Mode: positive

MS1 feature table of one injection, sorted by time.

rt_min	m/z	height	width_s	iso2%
2.63	574.696	9.1e3	2	-
2.63	571.306	6.0e3	2	-
2.63	523.075	5.4e3	2	-
2.63	538.546	4.4e3	2	-
2.63	522.877	4.3e3	2	-
2.63	477.056	3.6e3	2	-
2.63	580.294	3.5e3	3	-
2.63	760.401	3.2e3	2	-
2.63	575.095	3.2e3	2	-
2.63	476.853	3.1e3	2	-
2.63	575.340	2.9e3	2	-
2.63	343.233	2.9e3	2	-
2.64	677.639	5.3e3	2	-
2.64	733.847	4.9e3	2	-
2.64	523.276	4.7e3	2	-
2.64	507.935	4.5e3	2	-
2.64	677.783	3.9e3	2	-
2.64	790.243	3.9e3	2	-
2.64	592.939	3.7e3	2	-
2.64	502.219	3.5e3	2	-
2.64	790.572	2.7e3	2	-
2.64	677.493	5.9e3	2	-
2.64	246.170	5.2e3	2	-
2.64	790.073	3.2e3	2	-
2.64	677.925	2.9e3	2	-
2.64	593.060	2.9e3	2	-
2.64	507.770	2.9e3	2	-
2.65	190.089	8.5e3	2	-
2.65	366.898	5.9e3	2	-
2.65	494.773	5.4e3	3	-
2.65	273.955	5.9e3	27	-
2.66	371.225	1.3e4	2	-
2.66	594.311	6.5e3	3	-
2.66	409.180	3.7e3	2	-
2.66	362.241	3.4e3	2	-
2.66	728.041	3.3e3	2	-
2.67	593.906	1.2e4	2	-
2.67	594.109	1.0e4	2	-
2.67	593.707	7.4e3	2	-
2.67	594.305	6.0e3	3	-
2.67	118.122	4.6e3	4	-
2.67	495.092	3.6e3	2	-
2.67	594.513	3.1e3	2	-
2.67	236.073	2.9e3	13	-
2.67	453.743	2.9e3	2	-
2.67	494.271	1.1e4	3	-
2.67	494.022	1.1e4	2	-
2.67	706.084	8.0e3	2	-
2.67	658.353	4.9e3	2	-
2.67	617.951	4.7e3	2	-
2.67	705.943	4.6e3	2	-
2.67	706.368	4.5e3	3	-
2.67	823.600	4.4e3	2	-
2.67	257.975	4.2e3	9	-
2.67	823.429	3.4e3	3	-
2.67	823.925	3.2e3	2	-
2.67	617.822	3.2e3	2	-
2.67	618.200	2.9e3	2	-
2.67	278.027	2.8e3	9	-
2.68	699.355	1.2e4	2	-
2.68	699.104	8.3e3	2	-
2.68	706.227	7.4e3	2	-
2.68	368.699	6.2e3	2	-
2.68	618.077	4.7e3	2	-
2.68	667.100	4.6e3	3	-
2.68	666.845	4.0e3	2	-
2.68	599.388	2.8e3	2	-
2.69	215.125	9.9e3	4	-
2.69	577.347	4.5e3	2	-
2.69	377.144	3.8e3	2	-
2.69	605.310	3.2e3	3	-
2.69	627.290	2.8e3	3	-
2.69	543.617	2.1e4	2	-
2.69	328.158	2.1e4	2	-
2.69	147.091	1.1e4	4	-
2.69	417.453	5.7e3	2	-
2.69	306.144	5.0e3	2	-
2.69	417.702	4.4e3	2	-
2.69	167.549	4.2e3	64	-
2.69	639.336	4.1e3	2	-
2.69	556.264	3.9e3	2	-
2.69	450.499	3.8e3	2	-
2.69	450.250	3.7e3	2	-
2.69	336.192	3.6e3	2	-
2.69	814.917	3.2e3	2	-
2.69	717.865	3.0e3	2	-
2.70	792.990	3.4e3	2	-
2.70	830.003	2.8e3	2	-
2.70	787.370	9.6e3	2	-
2.70	219.108	8.2e3	2	-
2.70	793.380	6.5e3	3	-
2.70	830.196	6.0e3	2	-
2.70	630.301	5.2e3	2	-
2.70	830.794	5.0e3	3	-
2.70	787.868	4.4e3	2	-
2.70	629.901	4.1e3	2	-
2.70	630.499	3.0e3	2	-
2.70	830.999	2.8e3	2	-
2.71	766.562	2.1e4	3	-
2.71	766.360	1.8e4	2	-
2.71	947.961	1.5e4	2	-
2.71	766.965	1.1e4	3	-
2.71	957.948	9.8e3	2	-
2.71	506.625	9.6e3	2	-
2.71	830.400	7.2e3	3	-
2.71	957.702	7.1e3	2	-
2.71	766.160	7.0e3	2	-
2.71	767.163	6.5e3	2	-
2.71	830.596	6.5e3	3	-
2.71	787.116	5.8e3	2	-
2.71	630.100	5.8e3	2	-
2.71	793.183	5.6e3	3	-
2.71	638.972	5.5e3	2	-
2.71	958.447	5.0e3	3	-
2.71	774.349	4.9e3	2	-
2.71	763.365	4.7e3	2	-
2.71	830.802	4.6e3	2	-
2.71	774.146	4.6e3	3	-
2.71	793.582	4.5e3	3	-
2.71	773.952	4.3e3	2	-
2.71	541.284	4.2e3	2	-
2.71	638.801	4.2e3	2	-
2.71	763.561	4.1e3	2	-
2.71	393.757	4.0e3	2	-
2.71	915.446	3.7e3	2	-
2.71	953.953	3.6e3	2	-
2.71	915.197	3.5e3	2	-
2.71	763.164	3.3e3	2	-
2.71	905.023	3.2e3	2	-
2.71	793.784	3.2e3	2	-
2.71	904.829	3.2e3	2	-
2.71	953.704	3.0e3	2	-
2.71	967.183	3.0e3	2	-
2.71	991.470	3.0e3	3	-
2.71	967.433	2.9e3	2	-
2.71	774.558	2.9e3	2	-
2.71	873.175	2.7e3	1	-
2.71	991.224	2.7e3	2	-
2.71	766.760	1.7e4	2	-
2.71	493.785	3.0e3	2	-
2.71	873.420	3.0e3	2	-
2.72	640.327	4.4e3	3	-
2.72	755.566	3.1e3	2	-
2.72	749.123	1.9e4	2	-
2.72	749.875	1.4e4	2	-
2.72	511.508	9.3e3	2	-
2.72	583.699	7.2e3	2	-
2.72	583.902	6.6e3	3	-
2.72	583.498	5.3e3	3	-
2.72	584.102	4.2e3	3	-
2.72	486.918	3.9e3	2	-
2.72	535.281	3.6e3	2	-
2.72	755.365	3.4e3	3	-
2.72	587.320	3.3e3	3	-
2.72	998.495	3.3e3	2	-
2.72	668.851	3.0e3	2	-
2.72	357.191	3.0e3	2	-
2.72	465.923	2.9e3	2	-
2.73	516.307	1.6e4	2	-
2.73	511.758	9.3e3	2	-
2.73	486.591	7.9e3	2	-
2.73	486.753	6.2e3	2	-
2.73	681.672	5.7e3	2	-
2.73	517.263	4.1e3	3	-
2.73	573.302	4.0e3	3	-
2.73	579.299	2.9e3	3	-
2.73	737.390	1.1e4	2	-
2.73	504.582	7.3e3	3	-
2.73	378.691	3.6e3	2	-
2.73	578.806	3.3e3	2	-
2.73	378.940	3.0e3	2	-
2.74	622.797	4.1e3	3	-
2.74	540.771	3.5e3	2	-
2.74	487.725	1.9e4	3	-
2.74	487.973	1.9e4	2	-
2.74	649.961	9.0e3	2	-
2.74	390.381	5.9e3	2	-
2.74	390.580	5.3e3	2	-
2.74	413.883	4.8e3	2	-
2.74	955.462	4.3e3	2	-
2.74	497.457	4.0e3	2	-
2.74	497.213	4.0e3	3	-
2.74	955.960	3.9e3	3	-
2.74	390.782	3.6e3	2	-
2.74	483.978	3.0e3	2	-
2.75	431.427	1.1e4	3	-
2.75	506.271	9.2e3	3	-
2.75	400.584	9.0e3	2	-
2.75	488.475	5.1e3	2	-
2.75	539.283	1.7e4	2	-
2.75	431.228	1.7e4	2	-
2.75	431.028	1.3e4	2	-
2.75	717.701	9.8e3	3	-
2.75	415.253	8.5e3	2	-
2.75	506.523	7.2e3	2	-
2.75	548.018	5.7e3	2	-
2.75	431.629	4.7e3	2	-
2.75	438.616	3.4e3	2	-
2.75	438.817	3.4e3	2	-
2.76	278.116	1.3e4	2	-
2.76	300.199	1.2e4	3	-
2.76	548.267	6.3e3	3	-
2.76	263.138	2.9e3	2	-
2.76	591.301	2.7e3	3	-
2.76	343.128	6.6e3	2	-
2.76	526.067	5.1e3	2	-
2.77	456.233	7.5e3	2	-
2.77	525.865	5.7e3	2	-
2.77	525.664	4.0e3	2	-
2.77	507.935	3.7e3	2	-
2.77	381.203	3.4e3	2	-
2.77	724.015	2.8e3	3	-
2.78	397.227	2.0e4	2	-
2.78	456.483	7.0e3	2	-
2.78	492.649	5.2e3	2	-
2.78	413.682	3.7e3	2	-
2.78	615.560	3.0e3	2	-
2.78	615.311	2.9e3	2	-
2.78	492.850	3.6e3	2	-
2.78	356.686	2.7e3	2	-
2.79	442.925	1.1e4	3	-
2.79	441.790	5.5e3	2	-
2.79	663.886	4.4e3	3	-
2.79	882.568	3.9e3	2	-
2.80	481.747	5.6e3	3	-
2.80	245.138	4.7e3	2	-
2.80	443.264	8.8e3	3	-
2.80	481.495	4.5e3	2	-
2.80	231.910	4.4e3	4	-
2.80	609.295	4.0e3	2	-
2.80	670.332	3.7e3	2	-
2.80	305.152	3.2e3	2	-
2.80	443.933	2.8e3	2	-
2.81	462.253	8.6e3	2	-
2.81	443.604	5.5e3	2	-
2.81	257.975	4.1e3	16	-
2.81	472.774	3.0e3	2	-
2.82	272.933	7.6e3	86	-
2.82	239.966	6.0e3	13	-
2.82	273.095	4.2e3	3	-
2.82	709.371	3.5e3	3	-
2.83	709.620	3.8e3	2	-
2.83	521.779	2.8e3	2	-
2.83	481.261	2.2e4	2	-
2.84	498.943	6.7e3	2	-
2.84	459.274	4.4e3	2	-
2.84	747.910	2.8e3	2	-
2.84	645.319	2.8e3	3	-
2.85	539.789	3.9e3	2	-
2.86	578.253	1.9e4	2	-
2.86	594.614	1.8e4	2	-
2.86	847.899	1.4e4	2	-
2.86	538.279	5.6e3	2	-
2.86	538.528	5.3e3	2	-
2.86	590.901	5.3e3	2	-
2.86	434.694	5.2e3	2	-
2.86	443.428	4.1e3	2	-
2.86	443.679	3.6e3	2	-
2.86	429.950	3.5e3	1	-
2.86	455.704	3.4e3	2	-
2.86	430.197	3.2e3	2	-
2.86	455.949	3.1e3	2	-
2.87	554.263	5.4e3	2	-
2.87	572.924	3.7e3	2	-
2.87	607.262	2.9e3	2	-
2.87	524.265	2.0e4	2	-
2.87	469.750	7.4e3	2	-
2.87	469.501	7.2e3	2	-
2.87	501.604	4.3e3	2	-
2.87	625.671	3.7e3	2	-
2.87	552.783	3.5e3	2	-
2.87	536.580	3.5e3	2	-
2.87	474.908	3.3e3	2	-
2.87	416.226	3.3e3	3	-
2.87	552.537	3.0e3	2	-
2.88	523.934	2.1e4	2	-
2.88	520.804	1.1e4	2	-
2.88	892.412	4.5e3	3	-
2.88	892.558	4.1e3	2	-
2.88	402.940	3.8e3	2	-
2.88	625.996	3.6e3	2	-
2.88	785.394	3.5e3	2	-
2.88	892.700	3.0e3	3	-
2.88	892.276	2.8e3	2	-
2.89	516.313	7.1e3	2	-
2.89	393.952	5.0e3	2	-
2.89	261.034	4.1e3	2	-
2.89	167.548	4.5e3	22	-
2.89	502.261	4.0e3	2	-
2.90	588.952	7.5e3	3	-
2.90	589.621	3.8e3	2	-
2.90	502.517	3.6e3	2	-
2.90	681.381	6.0e3	3	-
2.90	462.744	5.1e3	2	-
2.90	581.308	3.0e3	2	-
2.91	520.332	2.0e4	2	-
2.91	239.966	5.7e3	3	-
2.91	547.776	2.8e3	2	-
2.91	525.288	1.4e4	2	-
2.91	224.072	4.6e3	3	-
2.92	572.814	4.3e3	2	-
2.93	471.259	4.9e3	2	-
2.93	471.009	3.9e3	3	-
2.93	304.209	2.8e3	2	-
2.93	564.821	5.7e3	2	-
2.93	483.762	5.3e3	2	-
2.93	421.971	3.9e3	2	-
2.93	631.377	3.6e3	2	-
2.93	422.220	3.4e3	2	-
2.93	675.346	3.2e3	2	-
2.93	675.000	2.7e3	2	-
2.93	604.316	2.7e3	2	-
2.94	506.758	7.5e3	2	-
2.94	506.508	7.4e3	2	-
2.94	562.287	3.7e3	3	-
2.94	231.907	4.7e3	4	-
2.95	448.209	5.5e3	2	-
2.95	400.240	3.0e3	2	-
2.95	599.839	1.3e4	2	-
2.95	412.878	3.4e3	3	-
2.96	168.023	3.4e3	100	-
2.96	701.379	3.2e3	2	-
2.97	370.170	3.6e3	2	-
2.97	564.358	1.3e4	2	-
2.97	569.313	7.9e3	2	-
2.98	276.126	1.2e4	2	-
2.98	255.945	1.1e4	24	-
2.98	611.966	6.2e3	2	-
2.99	459.480	1.8e4	2	-
2.99	459.231	1.6e4	2	-
2.99	459.979	4.0e3	2	-
2.99	656.306	3.1e3	2	-
2.99	469.861	2.8e3	2	-
3.00	684.812	5.4e3	2	-
3.00	437.253	3.8e3	3	-
3.00	436.754	2.9e3	3	-
3.00	183.184	2.8e3	3	-
3.00	703.789	2.8e3	2	-
3.00	218.974	3.7e3	14	-
3.01	616.659	4.8e3	3	-
3.01	617.334	3.6e3	2	-
3.01	703.034	3.0e3	2	-
3.01	783.356	1.1e4	2	-
3.01	535.224	4.8e3	2	-
3.02	151.035	7.4e3	120	-
3.02	501.597	3.3e3	2	-
3.03	255.945	1.2e4	23	-
3.03	522.906	7.2e3	3	-
3.03	652.026	7.2e3	3	-
3.03	548.202	5.0e3	2	-
3.03	401.922	3.7e3	3	-
3.03	803.327	3.7e3	2	-
3.03	508.030	3.1e3	2	-
3.03	402.170	2.8e3	3	-
3.03	608.385	8.2e3	2	-
3.03	530.228	4.0e3	3	-
3.03	613.341	4.0e3	2	-
3.04	553.949	4.2e3	3	-
3.04	493.210	2.8e3	2	-
3.05	646.844	1.1e4	2	-
3.05	527.759	3.8e3	2	-
3.05	444.216	2.9e3	3	-
3.06	520.269	1.2e4	2	-
3.06	520.935	4.3e3	2	-
3.06	539.791	6.2e3	2	-
3.07	515.419	2.0e4	2	-
3.07	540.039	6.6e3	3	-
3.07	408.212	4.1e3	2	-
3.07	502.773	3.4e3	2	-
3.08	481.234	4.6e3	2	-
3.08	484.246	4.1e3	2	-
3.08	257.979	3.8e3	3	-
3.08	558.275	2.7e3	3	-
3.08	491.730	4.3e3	2	-
3.08	491.943	3.3e3	2	-
3.09	427.481	5.7e3	2	-
3.09	569.638	4.8e3	2	-
3.09	834.973	4.1e3	2	-
3.09	491.258	2.9e3	2	-
3.09	427.733	5.3e3	2	-
3.09	652.408	4.4e3	2	-
3.11	539.298	9.7e3	2	-
3.11	745.313	8.4e3	2	-
3.11	484.563	8.2e3	2	-
3.11	509.860	8.1e3	2	-
3.11	491.886	7.2e3	2	-
3.11	737.324	4.8e3	2	-
3.11	373.408	4.6e3	3	-
3.11	764.287	3.4e3	2	-
3.11	522.509	3.1e3	2	-
3.11	382.647	3.0e3	2	-
3.11	504.536	2.9e3	2	-
3.12	243.206	1.2e4	3	-
3.12	373.161	5.6e3	2	-
3.12	552.304	4.9e3	2	-
3.12	422.550	8.6e3	2	-
3.12	451.221	5.7e3	2	-
3.12	435.200	3.8e3	2	-
3.12	489.733	3.4e3	2	-
3.12	506.518	3.2e3	2	-
